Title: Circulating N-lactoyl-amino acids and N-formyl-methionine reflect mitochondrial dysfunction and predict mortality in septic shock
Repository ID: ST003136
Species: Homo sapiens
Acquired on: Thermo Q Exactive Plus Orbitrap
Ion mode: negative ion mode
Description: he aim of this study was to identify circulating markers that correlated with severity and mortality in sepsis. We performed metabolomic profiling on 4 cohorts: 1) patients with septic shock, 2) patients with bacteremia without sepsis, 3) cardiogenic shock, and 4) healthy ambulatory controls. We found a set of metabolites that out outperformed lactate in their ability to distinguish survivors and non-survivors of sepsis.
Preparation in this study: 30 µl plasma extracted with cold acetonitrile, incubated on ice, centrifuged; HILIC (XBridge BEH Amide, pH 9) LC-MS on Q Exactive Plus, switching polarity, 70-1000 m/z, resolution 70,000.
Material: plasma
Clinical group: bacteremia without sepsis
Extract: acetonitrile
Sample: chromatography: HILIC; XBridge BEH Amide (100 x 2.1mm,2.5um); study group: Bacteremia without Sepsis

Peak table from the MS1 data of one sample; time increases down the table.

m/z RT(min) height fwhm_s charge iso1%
496.987 3.01 9.8e4 10 - -
130.011 3.01 8.1e4 10 - -
320.065 3.01 7.9e4 8 - -
412.122 3.01 6.4e4 5 - -
365.005 3.01 5.8e4 9 - -
147.066 3.01 5.7e4 14 - -
114.936 3.01 4.0e4 14 - -
715.104 3.01 3.5e4 8 - -
526.955 3.01 3.2e4 11 - -
239.103 3.01 3.2e4 18 - -
557.008 3.01 3.1e4 5 - -
221.035 3.01 3.1e4 9 - -
218.989 3.01 2.9e4 8 - -
88.004 3.01 2.9e4 15 - -
603.038 3.01 2.9e4 9 - -
225.009 3.01 2.8e4 6 - -
141.012 3.01 2.4e4 13 - -
152.046 3.03 5.4e4 10 - -
317.066 3.03 5.4e4 8 - -
426.959 3.03 4.7e4 9 - -
409.123 3.03 4.6e4 5 - -
147.977 3.03 3.8e4 11 - -
532.963 3.03 3.4e4 9 - -
151.993 3.03 3.3e4 6 - -
366.092 3.03 3.0e4 5 - -
330.954 3.03 2.5e4 8 - -
122.035 3.03 2.4e4 14 - -
155.007 3.03 2.4e4 12 - -
277.041 3.05 2.7e5 9 - -
127.001 3.05 1.7e5 14 - -
261.074 3.05 1.4e5 10 1 13
190.994 3.05 7.6e4 9 - -
146.966 3.05 6.7e4 8 - -
341.035 3.05 5.9e4 9 - -
341.110 3.05 5.7e4 11 - -
159.103 3.05 4.4e4 24 - -
343.077 3.05 3.9e4 6 - -
300.991 3.05 3.7e4 6 - -
122.025 3.05 3.7e4 5 - -
154.947 3.05 3.2e4 8 - -
